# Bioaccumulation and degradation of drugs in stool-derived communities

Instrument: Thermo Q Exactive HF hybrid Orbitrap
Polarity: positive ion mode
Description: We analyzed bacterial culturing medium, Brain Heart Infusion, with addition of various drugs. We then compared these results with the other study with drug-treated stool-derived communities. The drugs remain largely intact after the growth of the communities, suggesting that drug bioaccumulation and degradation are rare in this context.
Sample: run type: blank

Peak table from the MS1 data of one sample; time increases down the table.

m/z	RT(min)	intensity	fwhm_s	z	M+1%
190.967	1.35	8.6e4	31	-	-
156.102	1.35	6.8e4	15	-	-
178.036	1.35	4.6e4	2	-	-
74.085	1.35	4.0e4	4	-	-
384.347	1.36	5.5e5	61	-	-
132.096	1.36	9.9e4	7	-	-
526.431	1.36	5.0e4	5	-	-
197.065	1.36	4.5e4	4	-	-
158.154	1.37	6.6e5	86	-	-
167.101	1.37	2.3e5	70	-	-
196.159	1.37	1.6e5	21	-	-
153.127	1.37	1.3e5	13	-	-
282.207	1.37	1.3e5	6	-	-
336.311	1.37	1.1e5	38	-	-
170.096	1.37	1.0e5	26	-	-
267.172	1.37	1.0e5	36	-	-
209.154	1.37	8.7e4	25	-	-
196.118	1.37	8.7e4	4	-	-
143.126	1.37	6.5e4	7	-	-
208.191	1.37	6.2e4	3	-	-
153.091	1.37	5.9e4	5	-	-
181.122	1.37	5.3e4	4	-	-
277.191	1.37	5.3e4	3	-	-
151.087	1.37	5.2e4	7	-	-
102.147	1.37	5.1e4	6	-	-
174.957	1.37	4.9e4	7	-	-
145.072	1.37	4.8e4	4	-	-
198.133	1.37	4.1e4	12	-	-
214.080	1.37	1.4e5	8	-	-
208.127	1.37	1.1e5	33	-	-
232.989	1.37	7.4e4	22	-	-
197.001	1.37	6.6e4	5	-	-
249.206	1.37	5.8e4	10	-	-
180.102	1.37	5.6e4	2	-	-
173.960	1.37	5.2e4	7	-	-
124.095	1.37	4.9e4	4	-	-
93.074	1.37	4.9e4	9	-	-
191.962	1.38	3.5e5	23	-	-
251.128	1.38	6.5e4	12	-	-
344.228	1.38	5.5e4	5	-	-
95.086	1.38	5.0e4	2	-	-
282.911	1.38	4.6e4	5	-	-
144.138	1.39	1.4e5	18	-	-
179.143	1.39	1.0e5	10	-	-
664.457	1.39	8.6e4	31	-	-
241.002	1.39	7.9e4	37	-	-
117.102	1.39	7.6e4	39	-	-
133.032	1.39	6.9e4	16	-	-
103.055	1.39	6.4e4	9	-	-
175.083	1.39	6.0e4	6	-	-
139.076	1.39	5.8e4	3	-	-
141.091	1.39	5.5e4	5	-	-
102.132	1.39	4.1e4	3	-	-
218.981	1.39	9.9e4	18	-	-
134.106	1.39	6.8e4	11	-	-
126.077	1.39	5.2e4	3	-	-
73.077	1.39	5.1e4	3	-	-
169.122	1.40	6.2e4	9	-	-
126.092	1.40	4.9e4	4	-	-
77.040	1.41	1.2e5	6	-	-
193.959	1.41	1.2e5	17	-	-
214.105	1.41	7.8e4	3	-	-
153.102	1.41	7.6e4	29	-	-
393.220	1.41	7.0e4	10	-	-
182.970	1.41	5.4e4	5	-	-
182.995	1.41	1.3e5	6	-	-
280.163	1.41	5.9e4	3	-	-
304.917	1.41	5.4e4	6	-	-
415.212	1.42	8.6e4	35	-	-
197.167	1.42	7.6e4	18	-	-
117.091	1.42	6.3e4	6	-	-
184.989	1.42	6.3e4	3	-	-
263.058	1.42	5.3e4	5	-	-
98.512	1.43	9.4e5	4	-	-
193.108	1.43	1.4e5	30	-	-
124.092	1.43	8.8e4	11	-	-
196.154	1.43	6.4e4	3	-	-
222.017	1.43	4.0e4	3	-	-
424.363	1.44	5.5e4	6	-	-
143.981	1.44	5.2e4	4	-	-
178.086	1.44	4.6e4	4	-	-
302.305	1.44	4.3e4	4	-	-
199.996	1.44	8.5e4	14	-	-
152.107	1.45	7.6e4	9	-	-
196.222	1.45	7.5e4	5	-	-
309.227	1.45	6.0e4	18	-	-
311.185	1.46	7.2e4	15	-	-
158.097	1.46	6.8e4	18	-	-
101.108	1.46	6.6e4	13	-	-
371.316	1.46	6.3e4	23	-	-
363.172	1.46	5.0e4	3	-	-
338.342	1.46	4.8e5	62	1	27
196.161	1.46	1.5e5	7	-	-
200.192	1.46	8.7e4	20	-	-
336.326	1.46	7.0e4	3	-	-
132.075	1.46	6.0e4	5	-	-
102.109	1.46	5.5e4	16	-	-
153.091	1.46	4.5e4	4	-	-
198.177	1.47	1.9e5	24	-	-
262.180	1.47	1.3e5	8	-	-
610.624	1.47	9.9e4	31	-	-
179.064	1.47	8.9e4	54	-	-
294.207	1.47	8.4e4	32	-	-
282.279	1.47	8.1e4	24	-	-
171.138	1.47	6.8e4	12	-	-
536.165	1.47	6.8e4	31	-	-
203.139	1.47	6.6e4	11	-	-
196.155	1.47	6.6e4	3	-	-
246.243	1.47	5.4e4	5	-	-
159.149	1.47	5.0e4	3	-	-
465.791	1.47	3.5e4	3	-	-
159.031	1.48	7.4e4	3	-	-
196.121	1.48	7.0e4	6	-	-
103.055	1.48	6.4e4	8	-	-
173.128	1.48	6.4e4	23	-	-
112.051	1.48	5.3e4	13	-	-
112.040	1.48	5.0e4	2	-	-
99.014	1.48	6.8e4	4	-	-
184.133	1.48	6.2e4	9	-	-
100.040	1.48	6.0e4	5	-	-
126.092	1.48	4.5e4	5	-	-
182.995	1.49	1.2e5	2	-	-
124.112	1.49	8.3e4	29	-	-
245.129	1.49	6.8e4	5	-	-
277.933	1.49	5.3e4	7	-	-
73.065	1.49	4.1e4	3	-	-
77.039	1.50	1.3e5	3	-	-
251.128	1.50	7.5e4	11	-	-
141.091	1.50	6.0e4	6	-	-
213.215	1.50	5.3e4	4	-	-
242.022	1.50	5.3e4	5	-	-
168.920	1.50	4.4e4	5	-	-
195.138	1.50	4.3e4	5	-	-
250.973	1.50	1.2e5	25	-	-
385.246	1.50	1.0e5	18	-	-
120.056	1.50	8.9e4	27	-	-
310.223	1.50	5.6e4	7	-	-
243.018	1.50	5.6e4	7	-	-
187.985	1.50	4.6e4	3	-	-
312.217	1.50	4.3e4	3	-	-
212.165	1.51	1.5e5	12	-	-
196.159	1.51	1.5e5	15	-	-
709.515	1.51	1.3e5	40	-	-
244.191	1.51	9.3e4	22	-	-
152.995	1.51	7.2e4	8	-	-
208.191	1.51	5.9e4	7	-	-
109.522	1.51	5.5e4	5	-	-
273.254	1.51	5.3e4	6	-	-
316.891	1.51	5.3e4	8	-	-
77.999	1.51	4.7e4	3	-	-
565.567	1.52	3.4e5	65	1	39
139.999	1.52	9.6e4	9	-	-
132.096	1.52	8.3e4	2	-	-
196.222	1.52	7.8e4	8	-	-
214.109	1.52	7.7e4	14	-	-
174.957	1.52	4.5e4	4	-	-
105.070	1.53	8.0e4	32	-	-
141.066	1.53	7.9e4	22	-	-
186.185	1.53	6.9e4	30	-	-
161.970	1.53	6.9e4	14	-	-
199.169	1.53	6.4e4	6	-	-
155.986	1.53	5.8e4	5	-	-
189.149	1.53	5.6e4	5	-	-
388.342	1.53	5.6e4	6	-	-
122.072	1.53	4.9e4	4	-	-
102.131	1.53	4.8e4	5	-	-
249.185	1.53	4.7e4	4	-	-
158.118	1.53	6.4e5	119	-	-
143.082	1.53	2.1e5	71	-	-
132.130	1.53	7.3e4	21	-	-
177.149	1.53	4.5e4	3	-	-
165.114	1.54	2.2e5	66	-	-
182.976	1.54	1.5e5	7	-	-
139.050	1.54	1.2e5	7	-	-
330.264	1.54	7.5e4	18	-	-
351.236	1.54	6.7e4	5	-	-
174.113	1.54	5.9e4	7	-	-
199.144	1.54	5.2e4	5	-	-
182.969	1.54	4.7e4	4	-	-
125.082	1.55	1.7e5	3	-	-
226.180	1.55	8.0e4	10	-	-
132.066	1.55	5.9e4	15	-	-
60.058	1.55	5.3e4	11	-	-
304.916	1.55	7.1e4	7	-	-
134.107	1.55	7.0e4	9	-	-
225.015	1.55	6.0e4	2	-	-
263.058	1.55	5.9e4	2	-	-
386.874	1.55	5.8e4	13	-	-
164.143	1.55	3.7e4	5	-	-
97.076	1.57	2.4e5	18	-	-
159.030	1.57	7.1e4	3	-	-
182.962	1.57	7.0e4	3	-	-
139.112	1.57	6.7e4	10	-	-
610.625	1.57	6.6e4	8	-	-
183.985	1.57	1.4e5	9	-	-
139.050	1.57	1.3e5	7	-	-
150.128	1.57	7.8e4	50	-	-
207.159	1.57	7.6e4	6	-	-
243.288	1.57	6.9e4	3	-	-
395.796	1.57	6.6e4	7	-	-
168.138	1.57	6.4e4	15	-	-
180.102	1.57	6.1e4	7	-	-
242.284	1.58	2.4e5	15	-	-
194.081	1.58	8.5e4	37	-	-
170.961	1.58	7.1e4	15	-	-
99.513	1.58	7.0e4	12	-	-
256.176	1.58	7.0e4	22	-	-
438.379	1.58	6.6e4	20	-	-
380.337	1.58	6.4e4	2	-	-
201.999	1.58	6.3e4	13	-	-
190.098	1.58	6.2e4	20	-	-
195.088	1.58	5.8e4	4	-	-
151.087	1.58	5.6e4	7	-	-
216.095	1.59	1.3e5	20	-	-
394.353	1.59	7.5e4	12	-	-
138.055	1.59	6.1e4	4	-	-
77.039	1.60	1.2e5	3	-	-
101.079	1.60	1.1e5	28	-	-
183.033	1.60	1.0e5	5	-	-
117.066	1.60	1.0e5	15	-	-
159.149	1.60	6.2e4	5	-	-
280.163	1.60	5.9e4	5	-	-
229.155	1.60	4.0e4	4	-	-
228.196	1.60	3.4e5	77	-	-
96.045	1.60	2.8e5	96	-	-
141.102	1.60	1.0e5	45	-	-
168.123	1.60	9.8e4	59	-	-
112.087	1.60	7.6e4	12	-	-
126.091	1.60	5.5e4	4	-	-
130.123	1.61	1.3e5	3	-	-
239.149	1.61	1.1e5	16	-	-
201.976	1.61	7.3e4	35	-	-
388.254	1.61	6.0e4	5	-	-
182.994	1.62	1.6e5	10	-	-
344.228	1.62	8.7e4	11	-	-
184.133	1.62	6.7e4	6	-	-
201.999	1.62	6.0e4	4	-	-
143.962	1.62	4.5e4	4	-	-
214.101	1.62	1.7e5	3	-	-
345.847	1.62	7.0e4	3	-	-
93.074	1.62	6.4e4	3	-	-
212.149	1.62	5.6e4	3	-	-
330.931	1.62	5.4e4	3	-	-
182.976	1.63	2.1e5	8	-	-
108.045	1.63	9.9e4	30	-	-
214.074	1.63	8.9e4	5	-	-
103.131	1.64	7.1e5	25	-	-
214.080	1.64	2.3e5	6	-	-
182.977	1.64	2.3e5	6	-	-
196.161	1.64	1.6e5	5	-	-
132.096	1.64	7.5e4	5	-	-
112.095	1.64	5.1e4	3	-	-
148.097	1.64	4.0e5	4	-	-
110.060	1.64	3.0e5	6	-	-
172.153	1.64	1.0e5	65	-	-
225.015	1.64	7.1e4	12	-	-
190.123	1.64	6.4e4	5	-	-
243.018	1.64	5.6e4	2	-	-
180.022	1.65	1.5e5	16	-	-
231.124	1.65	1.4e5	7	-	-
182.940	1.65	1.3e5	17	-	-
203.126	1.65	1.1e5	17	-	-
60.058	1.65	1.0e5	4	-	-
81.045	1.65	9.6e4	6	-	-
184.989	1.65	8.3e4	11	-	-
231.143	1.65	7.9e4	48	-	-
245.129	1.65	7.8e4	26	-	-
198.149	1.65	7.8e4	38	-	-
209.154	1.65	7.2e4	9	-	-
194.118	1.65	6.8e4	8	-	-
263.058	1.65	6.5e4	5	-	-
271.167	1.65	6.5e4	9	-	-
330.337	1.65	6.1e4	3	-	-
148.112	1.65	5.0e4	4	-	-
184.108	1.66	9.5e4	13	-	-
300.202	1.66	9.4e4	13	-	-
109.101	1.66	8.8e4	46	-	-
294.206	1.66	8.1e4	4	-	-
290.269	1.66	7.9e4	9	-	-
197.001	1.66	7.5e4	15	-	-
404.816	1.66	6.9e4	6	-	-
267.172	1.66	6.8e4	5	-	-
424.363	1.66	6.0e4	2	-	-
180.102	1.66	5.8e4	6	-	-
309.227	1.66	5.4e4	6	-	-
182.963	1.66	5.4e4	3	-	-
164.143	1.66	4.6e4	4	-	-
98.072	1.66	3.0e5	41	-	-
182.081	1.66	1.9e5	33	-	-
216.095	1.66	1.9e5	7	-	-
95.974	1.66	9.0e4	22	-	-
420.319	1.66	7.2e4	13	-	-
173.001	1.66	6.5e4	2	-	-
160.023	1.66	4.8e4	6	-	-
199.975	1.67	4.1e5	60	-	-
170.985	1.67	1.1e5	17	-	-
300.921	1.67	1.0e5	10	-	-
100.040	1.67	9.1e4	10	-	-
134.045	1.67	8.2e4	29	-	-
196.017	1.67	7.8e4	15	-	-
151.087	1.67	6.9e4	5	-	-
111.985	1.67	5.9e4	10	-	-
304.902	1.67	5.4e4	7	-	-
309.896	1.67	4.9e4	3	-	-
100.112	1.68	7.0e5	15	-	-
136.022	1.68	2.2e5	116	-	-
307.900	1.68	1.5e5	5	-	-
100.933	1.68	1.2e5	20	-	-
182.999	1.68	9.5e4	5	-	-
119.126	1.68	7.9e4	3	-	-
163.098	1.68	7.6e4	6	-	-
99.513	1.68	7.0e4	5	-	-
117.091	1.68	6.6e4	11	-	-
192.160	1.68	4.2e5	7	1	15
126.074	1.68	3.1e5	24	-	-
359.819	1.68	2.5e5	23	-	-
299.913	1.68	2.3e5	36	-	-
182.995	1.68	2.0e5	7	-	-
69.045	1.68	9.9e4	9	-	-
137.046	1.68	9.1e4	6	-	-
214.071	1.68	8.8e4	3	-	-
291.885	1.68	8.5e4	15	-	-
171.993	1.68	7.6e4	15	-	-
93.074	1.68	6.8e4	3	-	-
302.916	1.69	3.4e5	25	-	-
110.522	1.69	3.3e5	9	-	-
214.102	1.69	2.0e5	5	-	-
77.040	1.69	1.7e5	5	-	-
332.911	1.69	1.5e5	23	-	-
465.792	1.69	8.3e4	11	-	-
304.916	1.69	8.0e4	3	-	-
330.931	1.69	5.9e4	7	-	-
272.150	1.69	5.5e4	3	-	-
280.162	1.69	5.3e4	2	-	-
154.086	1.70	1.7e5	5	-	-
139.999	1.70	1.2e5	15	-	-
109.522	1.70	1.2e5	18	-	-
96.962	1.70	6.3e4	12	-	-
196.219	1.71	8.7e4	19	-	-
141.090	1.71	7.8e4	12	-	-
199.144	1.71	7.6e4	8	-	-
336.803	1.71	7.6e4	7	-	-
118.123	1.71	8.6e5	6	-	-
130.159	1.71	4.8e5	17	-	-
140.962	1.71	2.8e5	21	-	-
304.191	1.71	1.7e5	4	-	-
246.863	1.71	1.4e5	16	-	-
183.030	1.71	1.4e5	15	-	-
433.819	1.71	1.0e5	18	-	-
196.155	1.71	7.6e4	10	-	-
159.157	1.71	7.0e4	6	-	-
137.998	1.71	6.2e4	3	-	-
148.087	1.71	5.5e4	4	-	-
155.993	1.71	5.3e4	5	-	-
111.081	1.71	5.0e4	4	-	-
165.102	1.71	4.8e4	4	-	-
274.274	1.72	6.0e5	9	1	18
219.174	1.72	3.7e5	8	1	20
85.085	1.72	2.8e5	17	-	-
109.023	1.72	2.7e5	17	-	-
407.822	1.72	1.9e5	21	-	-
230.248	1.72	1.6e5	10	-	-
246.243	1.72	1.3e5	8	-	-
102.124	1.72	1.0e5	4	-	-
237.170	1.72	7.8e4	23	-	-
235.154	1.72	7.6e4	16	-	-
357.823	1.72	6.4e4	8	-	-
358.201	1.72	6.0e4	7	-	-
149.111	1.73	5.7e5	3	-	-
89.507	1.73	4.5e5	17	-	-
285.894	1.73	2.1e5	22	-	-
99.014	1.73	1.9e5	12	-	-
214.033	1.73	1.8e5	10	-	-
77.039	1.73	1.7e5	2	-	-
158.972	1.73	1.1e5	14	-	-
152.995	1.73	9.0e4	16	-	-
141.139	1.73	5.6e4	10	-	-
162.076	1.73	5.0e4	3	-	-
224.988	1.73	4.8e4	4	-	-
268.104	1.73	3.2e5	5	-	-
80.050	1.73	2.3e5	21	-	-
327.919	1.73	2.1e5	21	-	-
212.118	1.73	2.0e5	13	-	-
396.903	1.73	2.0e5	25	-	-
182.976	1.73	1.9e5	6	-	-
97.515	1.73	1.8e5	12	-	-
211.144	1.73	1.7e5	17	-	-
102.109	1.73	1.1e5	13	-	-
302.305	1.73	1.1e5	15	-	-
182.941	1.73	1.1e5	7	-	-
84.064	1.73	8.3e4	16	-	-
99.012	1.73	7.4e4	10	-	-
409.820	1.73	7.1e4	23	-	-
140.071	1.73	6.6e4	52	-	-
139.112	1.73	4.6e4	7	-	-
160.969	1.73	4.4e4	5	-	-
142.956	1.73	4.2e4	4	-	-
146.060	1.74	8.1e4	31	-	-
171.138	1.74	7.6e4	9	-	-
214.970	1.74	6.6e4	19	-	-
